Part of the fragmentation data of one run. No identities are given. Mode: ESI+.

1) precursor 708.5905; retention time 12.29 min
121.094(0.01) 149.129(0.01) 587.520(0.02) 588.519(0.02) 605.526(0.02) 606.529(0.01) 645.535(0.01) 646.557(0.04) 647.532(0.03) 648.569(0.11)
649.573(0.05) 650.564(0.03) 664.557(0.01) 665.554(0.02) 666.560(0.02) 692.596(0.01) 705.558(0.08) 706.576(0.31) 708.591(1.00)

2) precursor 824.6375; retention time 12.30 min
124.084(0.05) 128.107(0.02) 345.280(0.02) 362.343(0.05) 386.306(0.05) 398.345(0.04) 416.348(0.02) 444.345(0.09) 445.354(0.04) 486.353(0.26)
487.359(0.08) 488.360(0.03) 502.394(0.03) 503.392(0.02) 504.379(0.03) 518.389(0.02) 546.378(0.44) 547.381(0.20) 548.395(0.04) 573.359(0.02)
575.505(0.04) 576.503(0.05) 704.603(0.02) 724.582(0.02) 736.621(0.03) 737.636(0.02) 764.617(0.16) 765.617(0.08) 766.636(0.03) 767.628(0.02)
796.648(0.07) 797.653(0.04) 821.612(0.03) 821.665(0.03) 822.633(0.05) 824.639(1.00)

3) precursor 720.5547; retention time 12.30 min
95.086(0.02) 109.102(0.02) 121.101(0.02) 123.117(0.03) 135.116(0.02) 137.129(0.01) 148.997(1.00) 150.000(0.01) 167.008(0.05) 183.044(0.02)
237.221(0.01) 239.235(0.03) 263.236(0.02) 313.275(0.02) 441.235(0.03) 443.253(0.05) 459.250(0.01) 461.264(0.01) 467.254(0.07) 468.259(0.01)
469.269(0.03) 549.488(0.09) 550.490(0.03) 575.503(0.53) 576.507(0.15) 577.509(0.04) 597.486(0.69) 598.489(0.21) 599.501(0.03) 615.495(0.04)
660.530(0.01) 717.596(0.02) 718.604(0.04)

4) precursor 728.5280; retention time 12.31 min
95.086(0.04) 109.102(0.05) 123.116(0.05) 133.103(0.03) 135.117(0.04) 137.133(0.03) 148.997(0.31) 149.133(0.02) 150.001(0.04) 151.000(0.03)
155.009(0.02) 163.147(0.02) 183.043(0.08) 247.242(0.03) 263.235(0.07) 265.253(0.06) 337.273(0.05) 338.279(0.03) 339.291(0.10) 340.296(0.03)
576.506(0.04) 577.510(0.10) 598.485(0.06) 599.496(0.28) 600.502(0.11) 601.520(1.00) 602.520(0.28) 603.528(0.09) 617.502(0.02) 647.538(0.06)
648.543(0.03) 724.497(0.04) 725.501(0.35) 725.575(0.08) 726.502(0.09) 726.600(0.14)

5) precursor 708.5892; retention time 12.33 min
121.098(0.01) 472.346(0.01) 579.521(0.02) 586.534(0.02) 587.522(0.02) 588.540(0.02) 605.536(0.04) 606.534(0.02) 623.547(0.01) 645.545(0.02)
646.549(0.02) 647.542(0.05) 648.572(0.13) 649.579(0.05) 650.571(0.02) 665.549(0.02) 705.571(0.07) 706.576(0.28) 708.593(1.00)

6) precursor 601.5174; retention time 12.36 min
95.084(0.11) 109.102(0.11) 263.237(0.17) 265.250(0.12) 584.540(0.12) 598.545(0.21) 599.498(0.13) 599.539(0.13) 601.520(1.00)

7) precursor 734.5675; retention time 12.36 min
239.237(0.09) 313.278(0.08) 472.350(0.09) 549.488(0.98) 550.492(0.37) 575.497(0.09) 576.513(0.08) 672.581(0.09) 676.542(0.13) 676.615(0.09)
730.553(0.17) 731.549(1.00) 732.595(0.75)

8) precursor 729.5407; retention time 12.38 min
81.070(0.02) 95.085(0.06) 107.086(0.02) 109.103(0.03) 121.101(0.03) 123.116(0.04) 127.014(0.02) 135.114(0.04) 137.133(0.02) 147.118(0.02)
148.997(0.04) 149.132(0.02) 151.147(0.02) 155.011(0.02) 163.145(0.02) 183.041(0.09) 245.226(0.03) 247.240(0.03) 263.237(0.05) 264.236(0.02)
265.251(0.05) 337.274(0.06) 338.275(0.02) 339.289(0.09) 340.292(0.02) 575.504(0.02) 599.494(0.02) 600.498(0.04) 601.519(1.00) 602.521(0.37)
603.526(0.08) 726.507(0.05) 726.605(0.06) 727.523(0.02) 727.595(0.05) 729.543(0.55)

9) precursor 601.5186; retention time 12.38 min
95.085(0.15) 97.101(0.17) 109.104(0.20) 111.116(0.14) 123.116(0.13) 263.239(0.15) 265.257(0.21) 598.531(0.20) 599.498(0.16) 601.520(1.00)

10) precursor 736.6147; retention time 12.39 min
183.037(0.06) 308.295(0.17) 549.488(0.58) 550.487(0.20) 674.558(0.06) 732.615(0.05) 733.589(0.29) 734.597(0.79) 736.620(1.00)

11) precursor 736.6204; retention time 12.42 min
549.489(0.33) 550.487(0.16) 599.499(0.06) 609.551(0.07) 674.573(0.05) 676.577(0.07) 732.624(0.06) 733.597(0.18) 734.597(0.75) 736.618(1.00)

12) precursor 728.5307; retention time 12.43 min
81.070(0.02) 95.086(0.05) 109.102(0.05) 121.100(0.03) 123.115(0.03) 135.116(0.04) 148.998(0.19) 149.134(0.02) 151.000(0.03) 155.011(0.02)
161.132(0.03) 163.149(0.02) 183.042(0.09) 201.054(0.02) 245.225(0.02) 247.243(0.03) 263.236(0.10) 264.239(0.02) 265.253(0.08) 337.274(0.09)
339.289(0.07) 340.291(0.02) 576.504(0.03) 577.511(0.07) 597.480(0.02) 598.489(0.05) 599.495(0.21) 600.507(0.06) 601.518(1.00) 602.521(0.39)
603.525(0.10) 724.494(0.03) 725.499(0.21) 725.580(0.04) 726.504(0.05) 726.604(0.09)

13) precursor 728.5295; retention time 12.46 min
81.071(0.03) 83.087(0.02) 93.070(0.02) 95.086(0.05) 97.102(0.02) 109.102(0.05) 121.100(0.05) 123.117(0.03) 127.015(0.02) 135.115(0.03)
137.132(0.03) 148.997(0.15) 149.130(0.03) 155.010(0.03) 183.041(0.09) 201.048(0.02) 245.227(0.02) 263.237(0.08) 265.253(0.07) 337.274(0.08)
338.275(0.03) 339.289(0.08) 340.292(0.02) 576.507(0.02) 577.508(0.05) 598.484(0.03) 599.497(0.15) 600.503(0.05) 601.519(1.00) 602.522(0.39)
603.527(0.10) 604.526(0.02) 725.501(0.14) 725.576(0.03) 726.506(0.04) 726.602(0.06)

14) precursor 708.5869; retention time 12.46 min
109.106(0.02) 587.522(0.02) 623.542(0.02) 647.553(0.06) 648.570(0.13) 649.574(0.07) 650.550(0.02) 665.547(0.02) 705.561(0.07) 706.578(0.31)
708.593(1.00)

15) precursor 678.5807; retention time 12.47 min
107.088(0.02) 176.101(0.02) 239.234(0.01) 313.275(0.02) 396.324(0.08) 397.329(0.02) 398.342(0.09) 414.334(0.03) 416.348(0.02) 549.487(0.18)
550.488(0.07) 551.485(0.02) 563.511(0.03) 619.538(0.01) 621.548(0.01) 630.562(0.01) 632.579(0.01) 633.597(0.01) 660.563(0.03) 675.583(0.06)
676.600(0.34) 678.581(1.00)

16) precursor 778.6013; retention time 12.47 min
177.026(0.02) 440.329(0.01) 575.501(0.02) 576.503(0.02) 603.526(0.02) 718.587(0.02) 775.630(0.06) 776.614(0.10) 776.636(0.11) 778.599(1.00)

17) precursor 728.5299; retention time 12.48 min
81.070(0.02) 95.085(0.04) 109.100(0.03) 121.101(0.02) 123.117(0.02) 135.117(0.04) 137.133(0.03) 148.997(0.14) 149.131(0.03) 151.004(0.02)
151.148(0.02) 175.149(0.02) 183.042(0.09) 201.051(0.02) 245.225(0.03) 247.239(0.02) 263.239(0.08) 265.251(0.07) 266.258(0.02) 337.273(0.08)
338.278(0.02) 339.288(0.08) 340.295(0.03) 577.508(0.05) 598.489(0.03) 599.496(0.14) 600.509(0.03) 601.417(0.02) 601.519(1.00) 602.522(0.40)
603.527(0.09) 724.497(0.02) 725.500(0.14) 725.582(0.03) 726.503(0.04) 726.596(0.06)

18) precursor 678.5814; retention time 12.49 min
109.104(0.02) 121.102(0.01) 135.115(0.01) 176.107(0.02) 239.246(0.02) 396.327(0.08) 398.340(0.07) 399.341(0.02) 416.347(0.02) 549.487(0.13)
550.493(0.06) 551.510(0.02) 563.518(0.03) 617.514(0.01) 618.529(0.02) 620.535(0.02) 632.578(0.02) 660.578(0.02) 661.558(0.02) 675.593(0.06)
676.599(0.34) 678.581(1.00)

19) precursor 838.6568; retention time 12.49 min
327.268(0.03) 344.299(0.01) 345.282(0.02) 355.300(0.01) 376.355(0.03) 377.362(0.01) 386.307(0.05) 387.301(0.02) 412.361(0.02) 413.362(0.01)
440.354(0.02) 456.385(0.01) 458.362(0.06) 460.366(0.01) 472.388(0.02) 500.373(0.22) 501.376(0.07) 502.379(0.02) 516.400(0.01) 518.386(0.04)
560.393(0.36) 561.399(0.16) 562.401(0.04) 575.501(0.02) 718.613(0.02) 750.644(0.02) 751.651(0.01) 778.632(0.10) 779.637(0.06) 780.647(0.04)
810.662(0.05) 811.659(0.03) 835.637(0.02) 836.641(0.02) 838.655(1.00)

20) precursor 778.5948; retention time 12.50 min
775.580(0.05) 775.630(0.09) 776.609(0.19) 776.648(0.20) 778.601(1.00)

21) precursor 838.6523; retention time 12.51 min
114.130(0.02) 327.265(0.02) 376.361(0.04) 377.359(0.02) 386.305(0.05) 387.312(0.02) 412.355(0.04) 440.346(0.02) 456.378(0.02) 458.359(0.07)
459.368(0.02) 460.378(0.02) 500.373(0.24) 501.381(0.07) 502.388(0.04) 503.388(0.03) 516.408(0.03) 518.380(0.04) 519.387(0.01) 560.394(0.41)
561.396(0.14) 562.396(0.03) 575.511(0.02) 576.503(0.02) 719.609(0.02) 724.604(0.02) 750.638(0.02) 778.639(0.13) 779.644(0.10) 780.636(0.06)
810.654(0.07) 811.660(0.06) 835.630(0.02) 836.626(0.05) 838.654(1.00)

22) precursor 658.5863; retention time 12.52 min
655.553(0.08) 655.600(0.05) 656.572(0.32) 658.594(1.00)

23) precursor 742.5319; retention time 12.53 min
95.086(0.04) 121.099(0.06) 148.993(0.08) 155.012(0.05) 183.041(0.14) 239.240(0.07) 263.235(0.07) 306.279(0.28) 307.281(0.06) 308.293(0.80)
309.298(0.19) 313.274(0.12) 337.268(0.14) 339.299(0.06) 421.274(0.05) 575.501(1.00) 576.509(0.21) 599.493(0.06) 600.509(0.04) 601.519(0.49)
602.527(0.13) 621.485(0.06) 739.613(0.13) 740.599(0.14)

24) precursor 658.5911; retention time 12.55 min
279.272(0.05) 655.562(0.05) 656.574(0.24) 658.593(1.00)

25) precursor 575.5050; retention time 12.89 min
81.071(0.07) 95.087(0.17) 109.102(0.18) 119.088(0.05) 123.115(0.12) 135.114(0.06) 137.136(0.11) 151.146(0.09) 239.234(0.14) 263.238(0.16)
575.500(1.00)

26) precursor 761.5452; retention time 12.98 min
81.071(0.02) 95.084(0.03) 109.101(0.02) 133.101(0.01) 137.132(0.02) 144.102(0.02) 146.079(0.01) 149.129(0.01) 153.131(0.01) 155.008(0.01)
183.041(0.07) 184.073(0.01) 236.147(0.04) 239.235(0.03) 245.224(0.01) 263.235(0.04) 313.271(0.04) 314.273(0.01) 337.276(0.04) 339.158(0.01)
457.235(0.02) 478.348(0.02) 480.370(0.02) 496.361(0.08) 497.366(0.02) 498.377(0.10) 499.379(0.02) 500.392(0.08) 501.396(0.02) 575.504(1.00)
576.417(0.02) 576.508(0.38) 577.509(0.10) 578.511(0.01) 758.606(0.04) 759.587(0.03)

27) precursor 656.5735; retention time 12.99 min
102.054(0.02) 165.090(0.02) 264.272(0.03) 265.272(0.03) 282.280(0.10) 283.281(0.03) 300.290(0.07) 636.525(0.03) 638.609(0.10) 639.605(0.03)
653.553(0.04) 654.556(0.16) 656.577(1.00)

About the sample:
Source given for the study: food metagenome
Acquired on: maXis
Material: avocado
Method: dilution 1x
Data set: GFOP - subsets - Qemistree
Keywords: food, global foodomics
